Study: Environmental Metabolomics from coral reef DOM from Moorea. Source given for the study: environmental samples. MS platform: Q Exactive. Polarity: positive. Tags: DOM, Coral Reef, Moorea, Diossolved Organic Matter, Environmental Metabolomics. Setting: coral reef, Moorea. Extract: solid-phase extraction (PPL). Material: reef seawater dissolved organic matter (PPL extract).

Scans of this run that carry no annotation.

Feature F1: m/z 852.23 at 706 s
91.0575 50;
167.0561 18;
223.0642 59;
225.0433 35;
285.0100 37;
299.0616 100;
355.0701 99;
359.0285 30;
371.1022 24;
429.0894 25

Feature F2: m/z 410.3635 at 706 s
81.0700 2;
95.0857 20;
97.1013 9;
112.1121 2;
122.0967 2;
123.0807 4;
140.1071 52;
172.1334 100;
382.2421 2

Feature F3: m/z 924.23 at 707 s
91.0575 100;
167.0556 41;
223.0643 17;
225.0429 25;
285.0098 62;
299.0614 69;
355.0703 96;
359.0289 99;
371.1024 17;
429.0892 28

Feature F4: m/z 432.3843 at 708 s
81.0701 8;
91.0543 8;
93.0700 100;
110.0966 20;
133.1013 77;
150.1279 13;
151.1120 54;
168.1386 36;
282.2793 14;
432.3848 14

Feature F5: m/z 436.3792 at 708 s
81.0701 3;
95.0856 22;
97.1013 11;
112.1122 3;
122.0965 3;
123.0805 5;
140.1071 55;
172.1334 100;
404.3525 1;
436.3838 8

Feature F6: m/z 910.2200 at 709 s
91.0575 100;
167.0556 64;
223.0640 25;
225.0430 30;
285.0095 56;
299.0616 83;
355.0706 92;
359.0289 60;
415.0379 25;
418.9956 56

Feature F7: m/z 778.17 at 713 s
91.0574 100;
223.0642 47;
225.0433 50;
285.0099 43;
299.0614 99;
344.9764 42;
355.0705 78;
359.0283 47;
418.9958 69;
489.0562 42

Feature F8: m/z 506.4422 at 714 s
81.0701 9;
83.0858 21;
89.0599 100;
95.0856 11;
97.1013 26;
111.1170 14;
133.0861 62;
177.1125 11;
239.1492 26;
489.4152 19

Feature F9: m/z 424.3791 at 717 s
89.0596 1;
95.0856 3;
109.1014 10;
111.1168 1;
119.0856 2;
136.1116 1;
137.0963 4;
154.1229 69;
186.1491 100

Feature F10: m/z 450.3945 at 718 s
93.0699 2;
95.0857 4;
109.1013 12;
111.1169 2;
119.0857 3;
136.1122 2;
137.0962 4;
154.1228 68;
186.1490 100;
418.3686 4

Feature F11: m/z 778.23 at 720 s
91.0575 90;
167.0556 38;
223.0640 33;
225.0430 41;
285.0098 59;
299.0616 90;
355.0705 100;
359.0292 85;
418.9958 28;
445.0829 49

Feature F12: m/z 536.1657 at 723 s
91.0574 12;
149.0450 15;
167.0555 31;
239.0951 8;
281.0506 10;
283.0302 8;
299.0615 100;
344.9768 18;
359.0289 8;
415.0369 10

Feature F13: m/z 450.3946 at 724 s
81.0700 1;
95.0856 3;
109.1013 10;
111.1170 2;
119.0855 2;
136.1122 2;
137.0961 4;
154.1228 62;
186.1490 100;
418.3681 3

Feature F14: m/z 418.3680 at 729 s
91.0543 13;
93.0700 45;
95.0856 15;
109.1013 11;
111.0805 6;
119.0856 28;
136.1122 28;
137.0962 15;
154.1228 100;
282.2789 9

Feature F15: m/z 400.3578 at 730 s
81.0702 3;
91.0544 13;
93.0700 12;
95.0857 2;
119.0857 100;
135.1168 1;
136.1123 36;
282.2794 2;
382.3498 2

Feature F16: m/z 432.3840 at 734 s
91.0543 19;
93.0700 36;
95.0856 4;
110.0965 5;
119.0856 72;
136.1122 100;
138.1279 5;
151.1119 35;
168.1385 44;
400.3581 7

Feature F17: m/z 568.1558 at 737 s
91.0574 22;
163.0606 37;
167.0558 31;
181.0713 93;
237.0795 25;
297.0459 100;
299.0616 98;
344.9769 48;
415.0372 42;
519.1026 89

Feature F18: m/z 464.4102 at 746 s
81.0703 3;
90.9768 2;
95.0856 20;
97.1013 12;
123.0808 3;
140.1071 45;
154.1232 3;
172.1333 100;
200.2010 6;
432.3837 2

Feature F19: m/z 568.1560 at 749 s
91.0575 26;
149.0454 11;
163.0606 31;
167.0555 33;
181.0712 59;
297.0458 36;
299.0615 26;
344.9770 65;
415.0370 42;
519.1033 100

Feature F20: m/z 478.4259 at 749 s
81.0701 5;
84.0809 3;
95.0855 3;
121.1016 2;
135.1169 3;
147.1170 2;
164.1440 2;
182.1541 82;
214.1804 100;
446.3999 6

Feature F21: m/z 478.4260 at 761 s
81.0700 2;
95.0856 4;
109.1013 12;
111.1167 2;
119.0854 3;
136.1120 2;
137.0961 4;
154.1228 66;
186.1490 100;
446.3999 4

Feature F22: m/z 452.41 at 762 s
80.9481 2;
95.0857 2;
109.1013 13;
119.0859 1;
136.1123 1;
137.0966 2;
154.1228 61;
155.0710 1;
186.1490 100;
385.1805 2

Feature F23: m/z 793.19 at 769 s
91.0574 100;
237.0793 70;
299.0614 61;
300.0621 45;
355.0707 44;
356.0707 44;
359.0284 68;
360.0292 51;
445.0841 50;
446.0839 72

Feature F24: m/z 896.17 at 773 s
91.0574 100;
149.0450 34;
167.0556 79;
225.0433 28;
239.0947 39;
285.0104 27;
299.0614 58;
344.9756 21;
418.9949 41;
534.9706 47

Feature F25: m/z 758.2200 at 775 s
91.0575 35;
149.0450 14;
167.0556 37;
225.0432 21;
239.0951 23;
299.0614 100;
344.9769 17;
355.0701 15;
359.0288 36;
415.0362 13

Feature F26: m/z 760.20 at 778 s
91.0574 56;
223.0639 41;
225.0432 44;
285.0096 60;
299.0615 100;
355.0703 91;
359.0289 25;
371.0648 73;
371.1037 17;
429.0898 16

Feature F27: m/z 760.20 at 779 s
91.0574 54;
223.0640 35;
225.0432 38;
285.0096 59;
299.0615 100;
355.0703 94;
359.0289 26;
371.0649 85;
371.1038 16;
429.0894 17

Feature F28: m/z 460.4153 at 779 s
81.0701 4;
91.0543 18;
93.0700 29;
110.0966 7;
119.0857 73;
136.1123 100;
138.1284 4;
151.1120 31;
168.1385 42;
428.3900 6

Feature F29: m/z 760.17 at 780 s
91.0575 49;
223.0639 34;
225.0432 34;
285.0095 52;
299.0615 85;
355.0704 78;
359.0291 23;
371.0643 100;
371.1035 13;
429.0897 13

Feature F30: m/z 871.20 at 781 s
91.0574 18;
93.0543 4;
287.0089 6;
302.0579 6;
356.0714 12;
357.0687 6;
358.0710 6;
359.0283 4;
362.0298 6;
871.2029 100

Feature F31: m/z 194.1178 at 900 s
130.0167 9;
135.0443 16;
152.0707 12;
164.8401 7;
176.0699 10;
194.1171 100
